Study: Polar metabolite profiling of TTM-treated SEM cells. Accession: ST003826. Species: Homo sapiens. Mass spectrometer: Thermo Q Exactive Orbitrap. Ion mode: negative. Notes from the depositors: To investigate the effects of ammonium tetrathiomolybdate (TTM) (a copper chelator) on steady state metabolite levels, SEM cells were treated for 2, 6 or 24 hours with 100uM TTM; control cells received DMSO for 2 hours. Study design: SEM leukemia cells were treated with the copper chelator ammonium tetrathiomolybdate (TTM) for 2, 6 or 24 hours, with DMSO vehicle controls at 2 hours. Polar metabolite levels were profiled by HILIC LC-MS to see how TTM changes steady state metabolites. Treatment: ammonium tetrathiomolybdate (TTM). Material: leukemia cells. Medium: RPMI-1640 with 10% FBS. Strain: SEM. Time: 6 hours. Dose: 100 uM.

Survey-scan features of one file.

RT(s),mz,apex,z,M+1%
701,186.965,3.5e5,-,-
701,494.078,3.1e5,-,-
701,338.073,2.9e5,-,-
701,78.959,2.6e5,-,-
701,126.944,2.5e5,-,-
701,162.004,2.3e5,-,-
701,344.062,2.1e5,-,-
703,110.970,1.0e6,-,-
703,149.954,7.8e5,-,-
703,236.041,7.4e5,-,-
703,144.945,3.2e5,-,-
703,307.067,2.3e5,-,-
704,245.993,2.7e6,-,-
704,282.956,6.6e5,-,-
704,241.994,4.7e5,-,-
704,588.074,3.3e5,-,-
704,424.054,2.4e5,-,-
704,322.048,2.4e5,-,-
705,232.014,3.3e6,-,-
705,353.053,1.9e6,-,-
705,262.024,1.8e6,-,-
705,351.037,1.6e6,-,-
705,202.941,1.1e6,-,-
705,323.042,1.0e6,-,-
705,293.032,8.5e5,-,-
705,423.022,7.5e5,-,-
705,288.036,6.7e5,-,-
705,306.925,4.2e5,-,-
705,383.063,3.7e5,-,-
705,289.000,2.9e5,-,-
705,350.041,2.5e5,-,-
705,594.925,2.2e5,-,-
706,88.991,2.7e6,-,-
706,88.992,1.1e6,-,-
706,402.995,7.6e5,-,-
706,229.976,2.5e5,-,-
706,362.073,2.4e5,-,-
706,98.967,2.2e5,-,-
706,383.083,2.1e5,-,-
707,504.943,3.7e5,-,-
707,259.984,3.2e5,-,-
707,394.991,2.6e5,-,-
707,365.993,2.3e5,-,-
708,206.038,3.7e5,-,-
708,322.980,2.5e5,-,-
708,303.072,2.3e5,-,-
710,282.993,8.4e5,-,-
710,209.976,7.6e5,-,-
710,425.093,5.7e5,-,-
710,312.942,2.9e5,-,-
710,333.082,2.8e5,-,-
711,233.049,1.1e6,-,-
711,363.093,4.6e5,-,-
711,392.083,3.0e5,-,-
711,140.983,2.9e5,-,-
711,240.998,2.4e5,-,-
712,138.970,1.9e6,-,-
712,200.965,1.1e6,-,-
712,278.051,9.6e5,-,-
712,312.007,6.3e5,-,-
712,264.036,3.7e5,-,-
712,447.077,3.3e5,-,-
712,247.057,2.5e5,-,-
712,437.093,2.3e5,-,-
712,261.072,2.2e5,-,-
713,214.035,9.5e5,-,-
713,442.017,6.2e5,-,-
713,191.010,3.7e5,-,-
713,231.051,3.2e5,-,-
714,210.972,3.0e6,-,-
714,380.083,1.5e6,1,17
714,246.061,3.2e5,-,-
714,74.025,2.3e5,-,-
715,313.004,2.1e6,1,8
715,246.990,1.8e6,-,-
715,198.004,1.5e6,-,-
715,99.009,8.9e5,-,-
715,270.025,3.9e5,-,-
715,170.993,3.9e5,-,-
715,235.009,3.2e5,-,-
715,182.993,2.9e5,-,-
715,142.014,2.4e5,-,-
717,262.056,6.3e5,-,-
717,287.953,5.1e5,-,-
717,336.093,3.7e5,-,-
717,139.003,3.6e5,-,-
717,208.937,3.3e5,-,-
717,328.979,3.1e5,-,-
717,322.078,2.6e5,-,-
717,286.056,2.5e5,-,-
717,465.088,2.1e5,-,-
718,96.960,2.7e6,-,-
718,288.949,2.1e6,-,-
718,318.046,1.7e6,-,-
718,234.025,6.0e5,-,-
718,186.004,5.4e5,-,-
718,243.050,3.6e5,-,-
718,477.069,2.5e5,-,-
718,194.927,2.4e5,-,-
718,327.056,2.2e5,-,-
719,272.041,3.4e6,1,12
719,271.009,3.2e6,-,-
719,311.004,6.5e5,-,-
719,351.037,6.0e5,-,-
719,274.056,4.7e5,-,-
719,287.004,4.5e5,-,-
719,216.909,3.4e5,-,-
719,279.053,3.3e5,-,-
719,248.027,2.7e5,-,-
719,293.032,2.5e5,-,-
719,269.041,2.2e5,-,-
719,219.051,2.2e5,-,-
720,174.040,8.8e5,-,-
720,290.967,4.3e5,-,-
720,189.040,4.0e5,-,-
720,275.023,3.5e5,-,-
720,118.942,3.4e5,-,-
720,246.025,2.8e5,-,-
720,142.051,2.3e5,-,-
721,160.061,4.1e5,-,-
722,270.938,5.3e5,-,-
722,272.012,4.1e5,-,-
722,109.029,2.1e5,-,-
724,481.977,3.5e6,1,10
724,203.019,3.5e6,1,8
724,173.009,3.5e6,-,-
724,131.035,1.3e6,-,-
724,247.045,7.0e5,-,-
724,191.010,3.4e5,-,-
724,344.062,2.8e5,-,-
724,260.992,2.1e5,-,-
725,329.062,3.8e5,-,-
725,228.015,2.4e5,-,-
726,366.927,4.3e5,-,-
726,289.949,2.7e5,-,-
726,402.010,2.4e5,-,-
727,338.989,1.8e6,-,-
727,366.067,7.8e5,-,-
727,85.029,5.8e5,-,-
727,604.069,2.8e5,-,-
727,174.012,2.6e5,-,-
727,183.012,2.1e5,-,-
727,302.997,2.1e5,-,-
728,193.023,1.0e6,-,-
728,191.028,4.8e5,-,-
728,248.973,2.4e5,-,-
729,191.027,3.0e5,-,-
729,314.051,3.0e5,-,-
729,334.041,2.5e5,-,-
732,111.009,3.6e6,1,5
732,235.045,2.3e6,1,9
732,157.014,1.0e6,-,-
732,507.079,4.9e5,-,-
732,153.994,3.0e5,-,-
732,210.004,2.9e5,-,-
733,263.040,1.2e6,-,-
733,184.025,8.6e5,-,-
733,310.988,3.8e5,-,-
733,388.965,2.3e5,-,-
734,296.026,5.0e5,-,-
734,372.970,4.2e5,-,-
734,197.977,2.9e5,-,-
734,198.012,2.6e5,-,-
734,389.072,2.5e5,-,-
735,211.024,3.2e5,-,-
735,360.970,2.9e5,-,-
737,278.015,1.8e6,1,10
737,453.088,1.0e6,1,22
737,277.020,8.1e5,-,-
738,353.072,1.3e6,1,11
738,155.035,6.2e5,-,-
738,465.088,2.8e5,-,-
738,252.015,2.2e5,-,-
739,390.981,1.0e6,-,-
739,393.067,8.4e5,-,-
739,302.051,8.3e5,-,-
739,294.993,7.8e5,-,-
739,338.044,7.5e5,-,-
739,285.025,6.4e5,-,-
739,420.078,2.8e5,-,-
740,245.030,2.8e6,1,10
740,215.019,1.8e6,-,-
740,154.014,1.8e6,-,-
740,375.057,1.1e6,-,-
740,289.056,5.3e5,-,-
740,396.970,4.0e5,-,-
740,354.046,2.9e5,-,-
740,390.067,2.7e5,-,-
740,477.088,2.7e5,-,-
740,439.073,2.3e5,-,-
740,157.050,2.1e5,-,-
741,246.990,7.0e5,-,-
741,357.046,6.5e5,-,-
741,206.030,3.6e5,-,-
741,135.986,2.3e5,-,-
742,262.953,2.4e5,-,-
742,154.995,2.1e5,-,-
744,297.025,5.3e5,-,-
744,288.917,4.2e5,-,-
744,125.002,3.9e5,-,-
744,378.067,3.3e5,-,-
744,200.985,3.2e5,-,-
744,386.073,2.6e5,-,-
744,293.997,2.5e5,-,-
744,230.030,2.5e5,-,-
744,383.083,2.4e5,-,-
744,389.985,2.1e5,-,-
745,237.025,2.2e6,1,7
745,421.062,9.3e5,-,-
745,286.919,7.2e5,-,-
745,259.045,5.7e5,-,-
745,197.996,5.0e5,-,-
745,204.015,4.9e5,-,-
745,197.995,2.8e5,-,-
745,461.057,2.6e5,-,-
745,151.994,2.6e5,-,-
745,139.993,2.6e5,-,-
745,339.046,2.5e5,-,-
745,161.045,2.3e5,-,-
745,313.056,2.1e5,-,-
746,330.046,1.8e6,-,-
746,410.094,8.9e5,-,-
746,229.035,8.3e5,-,-
746,279.052,7.8e5,-,-
746,108.004,5.9e5,-,-
746,369.067,3.9e5,-,-
746,153.990,3.2e5,-,-
746,145.050,2.3e5,-,-
746,374.072,2.2e5,-,-
746,268.046,2.1e5,-,-
747,152.989,6.7e5,-,-
747,405.067,6.2e5,-,-
747,198.986,4.3e5,-,-
747,110.991,4.2e5,-,-
747,360.056,3.3e5,-,-
747,122.991,3.0e5,-,-
748,136.994,5.8e5,-,-
748,164.983,3.4e5,-,-
748,143.035,2.5e5,-,-
748,125.994,2.3e5,-,-
750,458.902,2.2e6,1,15
750,331.050,3.0e5,-,-
750,125.006,2.8e5,-,-
750,164.028,2.2e5,-,-
750,139.015,2.1e5,-,-
751,177.004,1.3e6,-,-
751,182.993,5.9e5,-,-
751,193.035,5.4e5,-,-
751,197.979,5.3e5,-,-
751,273.061,5.1e5,-,-
751,271.045,3.4e5,-,-
751,276.044,3.2e5,-,-
751,153.991,3.0e5,-,-
752,219.968,2.4e5,-,-
753,73.029,2.5e5,-,-
753,138.986,2.1e5,-,-
754,275.040,3.0e6,-,-
754,161.009,2.2e6,1,7
754,372.057,1.5e6,1,13
754,257.030,1.2e6,1,15
754,127.003,1.2e6,-,-
754,269.030,3.8e5,-,-
754,229.958,3.8e5,-,-
754,185.045,3.1e5,-,-
754,198.999,2.4e5,-,-
754,140.035,2.2e5,-,-
754,377.052,2.2e5,-,-
755,217.035,1.0e6,-,-
755,263.021,7.9e5,-,-
755,198.040,5.9e5,-,-
755,378.048,5.9e5,-,-
755,257.981,5.0e5,-,-
755,295.885,3.0e5,-,-
755,297.882,2.4e5,-,-
758,317.051,3.4e6,-,-
758,201.004,3.4e6,1,8
758,300.036,8.2e5,-,-
758,260.041,6.0e5,-,-
758,319.067,3.1e5,-,-
758,331.066,2.9e5,-,-
758,356.008,2.1e5,-,-
758,251.015,2.1e5,-,-
759,219.014,3.1e6,-,-
759,321.046,1.7e6,1,13
759,139.040,3.4e5,-,-
759,142.998,3.4e5,-,-
759,227.201,2.2e5,-,-
761,304.031,1.1e6,1,18
761,283.045,3.1e5,-,-
761,543.965,2.3e5,-,-
761,442.017,2.1e5,-,-
761,394.062,2.1e5,-,-
763,240.015,1.8e6,1,10
763,252.999,6.2e5,-,-
763,171.030,6.0e5,-,-
763,318.054,5.3e5,-,-
763,310.049,4.5e5,-,-
763,228.999,3.5e5,-,-
763,285.061,2.7e5,-,-
763,220.018,2.6e5,-,-
764,521.982,2.9e6,1,16
765,352.052,1.3e6,-,-
765,416.083,3.9e5,-,-
766,265.020,1.1e6,-,-
766,267.014,4.1e5,-,-
766,185.009,3.9e5,-,-
766,152.035,3.3e5,-,-
768,87.009,1.5e6,-,-
768,276.072,1.4e6,1,14
768,320.062,1.2e6,1,19
768,170.993,8.2e5,-,-
768,341.051,2.6e5,-,-
768,146.017,2.1e5,-,-
770,246.990,1.2e6,-,-
770,263.021,4.4e5,-,-
770,396.970,3.8e5,-,-
770,245.993,3.3e5,-,-
770,335.006,2.5e5,-,-
771,109.040,2.7e5,-,-
772,145.014,3.1e6,-,-
772,371.025,1.3e6,1,17
772,340.031,4.9e5,-,-
772,188.995,2.5e5,-,-
773,112.988,1.2e6,-,-
773,379.052,8.5e5,-,-
773,339.046,5.0e5,-,-
773,477.069,3.0e5,-,-
773,506.082,2.1e5,-,-
774,507.079,7.8e5,-,-
774,295.030,6.6e5,-,-
774,339.056,5.3e5,-,-
774,191.008,4.9e5,-,-
774,228.015,4.8e5,-,-
774,371.062,2.7e5,-,-
774,579.027,2.6e5,-,-
774,253.010,2.2e5,-,-
774,321.966,2.1e5,-,-
774,223.024,2.1e5,-,-
775,391.052,2.1e6,1,17
775,333.046,1.4e6,-,-
775,181.014,1.4e6,-,-
775,233.030,1.3e6,1,9
775,353.036,1.1e6,-,-
775,224.020,4.5e5,-,-
777,301.020,2.8e6,1,13
777,341.015,1.0e6,1,15
777,268.009,8.6e5,-,-
777,347.062,7.5e5,-,-
777,136.040,4.1e5,-,-
777,402.067,2.3e5,-,-
777,169.050,2.1e5,-,-
778,201.040,3.6e5,-,-
779,271.009,2.0e6,-,-
779,279.052,9.2e5,-,-
779,254.030,8.7e5,-,-
779,306.046,5.7e5,1,30
779,213.040,3.3e5,-,-
779,262.056,2.5e5,-,-
780,313.997,2.2e5,-,-
781,451.073,2.7e5,-,-
783,243.014,1.2e6,-,-
783,180.030,5.4e5,-,-
783,325.041,4.8e5,-,-
783,177.040,3.5e5,-,-
783,463.072,3.2e5,-,-
783,183.030,3.1e5,-,-
783,268.993,2.1e5,-,-
784,155.035,3.7e5,-,-
784,277.037,2.2e5,-,-
784,272.012,2.1e5,-,-
785,235.009,2.7e6,1,9
786,232.046,1.4e6,1,10
786,322.041,4.1e5,-,-
786,394.986,2.2e5,-,-
787,276.036,2.0e6,-,-
787,155.000,2.8e5,-,-
791,261.025,2.6e6,1,12
791,215.019,1.0e6,-,-
791,343.030,8.8e5,-,-
791,189.040,5.2e5,-,-
791,232.009,2.3e5,-,-
792,169.014,5.5e5,-,-
792,283.009,4.0e5,-,-
792,326.015,3.0e5,-,-
793,143.976,7.8e5,-,-
793,158.993,2.9e5,-,-
794,393.067,1.6e6,1,12
794,132.030,5.5e5,-,-
794,218.030,2.5e5,-,-
794,267.035,2.3e5,-,-
796,187.966,2.3e6,-,-
796,204.999,1.7e6,1,6
796,314.999,4.1e5,-,-
797,204.015,5.1e5,-,-
797,257.981,3.8e5,-,-
797,109.040,3.2e5,-,-
797,195.030,2.1e5,-,-
798,213.004,1.6e6,1,10
798,201.999,3.9e5,-,-
798,311.040,3.2e5,-,-
